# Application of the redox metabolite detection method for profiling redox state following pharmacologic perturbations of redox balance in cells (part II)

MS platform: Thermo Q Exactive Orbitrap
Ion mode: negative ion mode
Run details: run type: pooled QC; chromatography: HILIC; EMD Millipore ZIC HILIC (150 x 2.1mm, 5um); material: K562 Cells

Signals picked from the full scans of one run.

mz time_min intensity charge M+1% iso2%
461.038 2.09 3.8e4 - - -
223.134 2.09 3.7e4 - - -
309.280 2.09 3.7e4 - - -
329.094 2.09 3.7e4 - - -
261.946 2.09 3.6e4 - - -
347.244 2.11 9.6e4 - - -
73.030 2.12 4.3e5 - - -
214.018 2.12 3.7e5 - - -
255.984 2.12 1.8e5 - - -
761.551 2.12 1.1e5 1 35 -
243.974 2.12 1.1e5 - - -
181.087 2.12 1.0e5 - - -
514.285 2.12 8.9e4 1 30 -
185.118 2.12 7.9e4 - - -
805.583 2.12 7.6e4 - - -
321.001 2.12 7.1e4 - - -
225.008 2.12 6.4e4 - - -
875.627 2.12 6.2e4 - - -
832.611 2.12 5.7e4 - - -
289.932 2.12 4.4e4 - - -
263.628 2.12 3.5e4 - - -
225.186 2.12 3.4e4 - - -
393.982 2.14 1.0e5 - - -
152.989 2.16 3.6e5 - - -
295.898 2.16 1.2e5 - - -
143.071 2.16 8.4e4 - - -
292.192 2.16 7.0e4 - - -
163.113 2.16 6.6e4 - - -
159.103 2.16 6.3e4 - - -
297.896 2.16 4.0e4 - - -
280.237 2.16 3.8e4 - - -
236.106 2.16 3.8e4 - - -
281.060 2.16 3.8e4 - - -
517.989 2.16 3.7e4 - - -
118.927 2.16 3.7e4 - - -
134.073 2.16 3.4e4 - - -
312.055 2.18 4.0e5 1 18 -
228.161 2.18 5.1e4 - - -
238.067 2.18 3.8e4 - - -
231.975 2.19 3.1e5 - - -
170.028 2.19 1.2e5 - - -
291.921 2.19 1.2e5 - - -
268.065 2.19 1.1e5 - - -
289.923 2.19 9.8e4 - - -
135.945 2.19 8.5e4 - - -
155.001 2.19 8.4e4 - - -
213.186 2.19 8.3e4 - - -
894.592 2.19 5.8e4 - - -
172.106 2.19 5.7e4 - - -
127.077 2.19 5.5e4 - - -
107.050 2.19 5.5e4 - - -
75.045 2.19 5.3e4 - - -
260.493 2.19 5.3e4 2 46 -
275.964 2.19 4.9e4 - - -
377.056 2.19 4.8e4 - - -
231.124 2.19 4.5e4 - - -
145.051 2.19 4.4e4 - - -
207.103 2.19 4.1e4 - - -
244.985 2.19 4.0e4 - - -
91.040 2.19 3.7e4 - - -
269.140 2.19 3.5e4 - - -
260.129 2.19 3.5e4 - - -
378.242 2.21 5.3e4 - - -
273.171 2.21 4.4e4 - - -
333.075 2.21 4.1e4 - - -
561.971 2.21 3.5e4 - - -
350.119 2.23 3.2e5 1 11 -
245.130 2.23 2.6e5 - - -
154.088 2.23 1.9e5 - - -
117.929 2.23 1.7e5 - - -
157.087 2.23 1.5e5 - - -
207.012 2.23 1.4e5 - - -
174.056 2.23 1.4e5 - - -
429.629 2.23 1.2e5 2 26 -
464.302 2.23 1.2e5 1 29 -
254.698 2.23 1.0e5 - - -
169.087 2.23 8.8e4 - - -
185.987 2.23 8.2e4 - - -
183.103 2.23 8.2e4 - - -
236.039 2.23 7.3e4 - - -
96.977 2.23 7.1e4 - - -
349.087 2.23 6.4e4 - - -
834.590 2.23 5.6e4 - - -
118.041 2.23 5.5e4 - - -
318.986 2.23 5.3e4 - - -
557.082 2.23 4.4e4 - - -
545.974 2.23 4.3e4 - - -
157.051 2.23 4.1e4 - - -
146.025 2.23 4.0e4 - - -
111.045 2.23 4.0e4 - - -
397.199 2.23 3.7e4 - - -
295.228 2.23 3.7e4 - - -
236.093 2.25 2.2e5 - - -
548.147 2.25 6.6e4 - - -
260.114 2.25 4.7e4 - - -
147.020 2.27 2.5e5 - - -
452.096 2.27 1.9e5 1 21 -
236.002 2.27 1.7e5 - - -
131.060 2.27 1.4e5 - - -
147.030 2.27 1.3e5 - - -
372.157 2.27 1.0e5 1 9 -
279.993 2.27 7.2e4 - - -
309.102 2.27 6.6e4 - - -
239.056 2.27 5.3e4 - - -
194.082 2.27 5.0e4 - - -
88.040 2.27 4.9e4 - - -
145.124 2.27 4.1e4 - - -
531.086 2.27 3.4e4 - - -
227.129 2.27 3.4e4 - - -
202.109 2.30 4.3e5 - - -
192.013 2.30 1.8e5 - - -
126.996 2.30 7.5e4 - - -
206.004 2.30 6.7e4 - - -
74.994 2.30 4.4e4 - - -
277.029 2.30 3.5e4 - - -
127.985 2.34 3.6e5 - - -
141.983 2.34 2.8e5 - - -
143.980 2.34 1.1e5 - - -
197.013 2.34 8.7e4 - - -
239.968 2.34 4.6e4 - - -
872.606 2.34 4.0e4 - - -
503.982 2.34 3.6e4 - - -
100.986 2.38 3.7e5 - - -
110.025 2.38 5.0e4 - - -
198.990 2.38 4.8e4 - - -
222.915 2.38 3.9e4 - - -
427.307 2.38 3.8e4 - - -
277.145 2.38 3.6e4 - - -
122.033 2.38 3.4e4 - - -
213.964 2.41 6.9e4 - - -
138.015 2.41 6.8e4 - - -
779.569 2.41 3.6e4 - - -
136.994 2.45 1.3e5 - - -
761.551 2.45 5.3e4 - - -
135.056 2.45 5.3e4 - - -
138.986 2.45 4.8e4 - - -
99.045 2.45 3.9e4 - - -
172.992 2.48 2.8e5 - - -
125.025 2.48 6.2e4 - - -
159.103 2.48 3.9e4 - - -
156.943 2.48 3.6e4 - - -
151.993 2.48 3.5e4 - - -
151.040 2.52 3.0e5 - - -
149.000 2.52 1.9e5 - - -
195.066 2.52 1.1e5 - - -
177.092 2.52 1.1e5 - - -
135.045 2.52 6.7e4 - - -
200.174 2.52 6.0e4 - - -
136.017 2.52 4.7e4 - - -
310.878 2.52 4.4e4 - - -
137.025 2.52 4.0e4 - - -
225.077 2.52 3.9e4 - - -
225.186 2.52 3.8e4 - - -
254.698 2.52 3.7e4 - - -
138.020 2.56 4.7e5 - - -
178.984 2.56 1.5e5 - - -
171.012 2.56 1.4e5 - - -
130.087 2.56 9.2e4 - - -
206.082 2.56 9.1e4 - - -
164.035 2.56 4.4e4 - - -
904.559 2.56 4.4e4 - - -
490.881 2.56 3.7e4 - - -
389.987 2.56 3.5e4 - - -
74.991 2.59 1.2e5 - - -
513.155 2.59 1.1e5 - - -
131.071 2.59 1.1e5 - - -
185.082 2.59 6.9e4 - - -
200.003 2.59 5.7e4 - - -
460.331 2.59 4.9e4 - - -
92.022 2.59 4.8e4 - - -
220.019 2.59 4.7e4 - - -
549.951 2.59 4.7e4 - - -
123.986 2.59 4.6e4 - - -
112.988 2.59 4.3e4 - - -
134.073 2.59 4.2e4 - - -
227.140 2.59 3.6e4 - - -
170.995 2.63 1.6e5 - - -
139.023 2.63 5.0e4 - - -
516.181 2.63 4.5e4 - - -
159.067 2.63 4.2e4 - - -
166.985 2.63 4.0e4 - - -
269.212 2.63 3.7e4 - - -
126.976 2.63 3.5e4 - - -
88.040 2.63 3.5e4 - - -
313.239 2.63 3.4e4 - - -
254.041 2.63 3.4e4 - - -
194.011 2.66 3.0e5 - - -
181.991 2.66 1.0e5 - - -
381.982 2.66 6.4e4 - - -
165.056 2.66 5.7e4 - - -
138.911 2.66 5.4e4 - - -
396.999 2.66 5.1e4 - - -
236.105 2.66 4.3e4 - - -
758.575 2.66 4.0e4 - - -
116.072 2.66 3.9e4 - - -
162.993 2.66 3.5e4 - - -
151.000 2.66 3.4e4 - - -
324.904 2.66 3.4e4 - - -
224.978 2.70 1.8e5 - - -
262.974 2.70 1.1e5 - - -
74.025 2.70 8.5e4 - - -
83.014 2.70 7.1e4 - - -
78.011 2.70 4.8e4 - - -
131.035 2.70 4.6e4 - - -
142.051 2.70 4.6e4 - - -
340.924 2.70 4.3e4 - - -
210.023 2.70 3.6e4 - - -
111.020 2.70 3.6e4 - - -
717.532 2.70 3.6e4 - - -
413.942 2.70 3.5e4 - - -
423.124 2.70 3.4e4 - - -
126.012 2.74 2.5e5 - - -
128.009 2.74 1.1e5 - - -
296.083 2.74 1.1e5 - - -
178.999 2.74 9.9e4 - - -
239.060 2.74 9.0e4 - - -
244.906 2.74 8.1e4 - - -
98.025 2.74 5.6e4 - - -
116.080 2.74 5.5e4 - - -
267.233 2.74 4.3e4 - - -
224.083 2.74 4.2e4 - - -
223.134 2.74 3.7e4 - - -
253.061 2.74 3.6e4 - - -
220.065 2.76 1.1e5 - - -
158.082 2.77 2.0e5 - - -
171.066 2.77 8.6e4 - - -
520.071 2.77 5.0e4 1 36 -
170.009 2.77 4.6e4 - - -
196.025 2.77 4.5e4 - - -
167.005 2.77 4.5e4 - - -
199.098 2.77 4.2e4 - - -
393.042 2.77 3.9e4 - - -
241.120 2.77 3.6e4 - - -
223.980 2.77 3.4e4 - - -
120.057 2.77 3.4e4 - - -
380.065 2.79 4.3e4 - - -
122.968 2.81 2.4e5 - - -
149.994 2.81 1.0e5 - - -
116.043 2.81 8.2e4 - - -
129.050 2.81 6.7e4 - - -
179.003 2.81 6.1e4 - - -
318.065 2.81 4.8e4 - - -
127.004 2.81 4.8e4 - - -
170.028 2.81 4.2e4 - - -
242.013 2.81 3.8e4 - - -
201.113 2.81 3.7e4 - - -
844.576 2.81 3.7e4 - - -
91.040 2.81 3.6e4 - - -
155.072 2.81 3.4e4 - - -
100.986 2.85 4.0e5 - - -
204.913 2.85 1.3e5 - - -
194.906 2.85 8.4e4 - - -
218.985 2.85 8.3e4 - - -
140.978 2.85 7.8e4 - - -
86.000 2.85 7.2e4 - - -
407.002 2.85 7.1e4 - - -
84.009 2.85 6.4e4 - - -
191.108 2.85 5.9e4 - - -
199.134 2.85 5.5e4 - - -
122.025 2.85 5.3e4 - - -
178.903 2.85 5.1e4 - - -
166.958 2.85 4.8e4 - - -
334.897 2.85 4.8e4 - - -
350.976 2.85 4.7e4 - - -
144.030 2.85 4.5e4 - - -
129.039 2.85 4.4e4 - - -
168.030 2.85 4.2e4 - - -
397.948 2.86 1.1e5 - - -
188.093 2.88 1.4e5 - - -
179.000 2.88 1.4e5 - - -
149.001 2.88 8.3e4 - - -
172.143 2.88 7.0e4 - - -
187.098 2.88 6.7e4 - - -
156.067 2.88 6.3e4 - - -
172.106 2.88 4.4e4 - - -
823.584 2.88 3.9e4 - - -
222.915 2.88 3.7e4 - - -
170.102 2.88 3.6e4 - - -
118.927 2.88 3.4e4 - - -
290.029 2.90 3.5e4 - - -
190.055 2.92 4.7e5 1 11 -
284.957 2.92 1.9e5 - - -
178.984 2.92 1.6e5 - - -
134.061 2.92 1.4e5 - - -
188.986 2.92 1.3e5 - - -
324.949 2.92 1.3e5 - - -
179.992 2.92 1.2e5 - - -
219.969 2.92 9.8e4 - - -
149.097 2.92 5.9e4 - - -
434.071 2.92 4.9e4 - - -
272.019 2.92 4.8e4 - - -
167.989 2.92 3.8e4 - - -
277.145 2.92 3.5e4 - - -
88.040 2.92 3.4e4 - - -
150.002 2.95 1.6e5 - - -
165.997 2.95 9.6e4 - - -
200.033 2.95 7.3e4 - - -
149.993 2.95 6.9e4 - - -
133.087 2.95 6.6e4 - - -
157.051 2.95 6.2e4 - - -
412.010 2.95 5.3e4 - - -
154.015 2.95 5.1e4 - - -
170.082 2.95 4.6e4 - - -
490.882 2.95 4.6e4 - - -
82.049 2.95 4.4e4 - - -
137.941 2.95 4.2e4 - - -
449.971 2.95 4.1e4 - - -
234.150 2.95 3.9e4 - - -
309.102 2.95 3.6e4 - - -
161.989 2.99 4.5e5 - - -
136.994 2.99 2.7e5 - - -
206.047 2.99 1.2e5 - - -
125.036 2.99 9.6e4 - - -
188.036 2.99 9.3e4 - - -
121.983 2.99 8.1e4 - - -
168.050 2.99 7.9e4 - - -
221.155 2.99 6.3e4 - - -
138.942 2.99 5.5e4 - - -
465.073 2.99 5.0e4 - - -
110.981 2.99 4.9e4 - - -
166.052 2.99 4.7e4 - - -
74.994 2.99 4.6e4 - - -
144.976 2.99 4.5e4 - - -
159.066 2.99 4.5e4 - - -
240.025 2.99 4.0e4 - - -
139.023 2.99 3.9e4 - - -
255.051 2.99 3.5e4 - - -
224.987 2.99 3.4e4 - - -
225.161 2.99 3.4e4 - - -
105.960 2.99 3.3e4 - - -
294.904 3.01 5.9e4 - - -
121.041 3.03 4.1e5 - - -
188.939 3.03 2.8e5 - - -
130.931 3.03 1.6e5 - - -
123.902 3.03 1.0e5 - - -
143.916 3.03 9.3e4 - - -
328.152 3.03 8.1e4 - - -
161.009 3.03 7.5e4 - - -
132.930 3.03 7.1e4 - - -
161.046 3.03 6.5e4 - - -
442.932 3.03 6.3e4 - - -
366.971 3.03 6.1e4 - - -
114.936 3.03 5.3e4 - - -
804.581 3.03 4.7e4 - - -
167.005 3.03 4.3e4 - - -
295.228 3.03 4.2e4 - - -
144.046 3.03 4.0e4 - - -
173.119 3.03 3.9e4 - - -
111.020 3.03 3.6e4 - - -
228.932 3.06 1.8e5 - - -
105.936 3.06 1.5e5 - - -
306.965 3.06 1.2e5 - - -
96.970 3.06 1.1e5 - - -
312.011 3.06 7.9e4 - - -
107.934 3.06 6.9e4 - - -
182.010 3.06 5.8e4 - - -
105.019 3.06 5.7e4 - - -
110.025 3.06 4.5e4 - - -
99.926 3.06 4.2e4 - - -
371.067 3.06 4.2e4 - - -
125.900 3.06 3.8e4 - - -
320.881 3.06 3.6e4 - - -
143.035 3.06 3.4e4 - - -
244.964 3.06 3.4e4 - - -
162.960 3.10 8.9e4 - - -
224.083 3.10 3.7e4 - - -
341.196 3.10 3.4e4 - - -
365.082 3.10 3.4e4 - - -
307.960 3.13 2.9e5 - - -
117.056 3.13 2.2e5 - - -
415.009 3.13 1.4e5 - - -
342.599 3.13 8.6e4 - - -
383.966 3.13 6.5e4 - - -
391.005 3.13 6.1e4 - - -
165.992 3.13 6.1e4 - - -
196.984 3.13 4.9e4 - - -
98.025 3.13 4.7e4 - - -
520.988 3.13 4.1e4 1 17 -
300.931 3.13 3.6e4 - - -
235.181 3.13 3.5e4 - - -
375.032 3.17 4.2e5 1 26 6
176.021 3.17 3.2e5 2 28 -
415.024 3.17 1.5e5 1 24 -
167.058 3.17 1.0e5 - - -
353.027 3.17 7.2e4 - - -
189.068 3.17 6.2e4 - - -
154.015 3.17 4.3e4 - - -
199.134 3.17 4.2e4 - - -
362.900 3.17 4.2e4 - - -
482.887 3.17 3.5e4 - - -
222.915 3.17 3.5e4 - - -
227.072 3.17 3.5e4 - - -
396.999 3.19 2.1e5 - - -
468.954 3.21 4.5e5 1 21 11
152.971 3.21 2.8e5 - - -
480.892 3.21 1.7e5 - - -
685.205 3.21 1.6e5 - - -
168.966 3.21 1.0e5 - - -
127.030 3.21 8.5e4 - - -
480.996 3.21 7.9e4 1 29 -
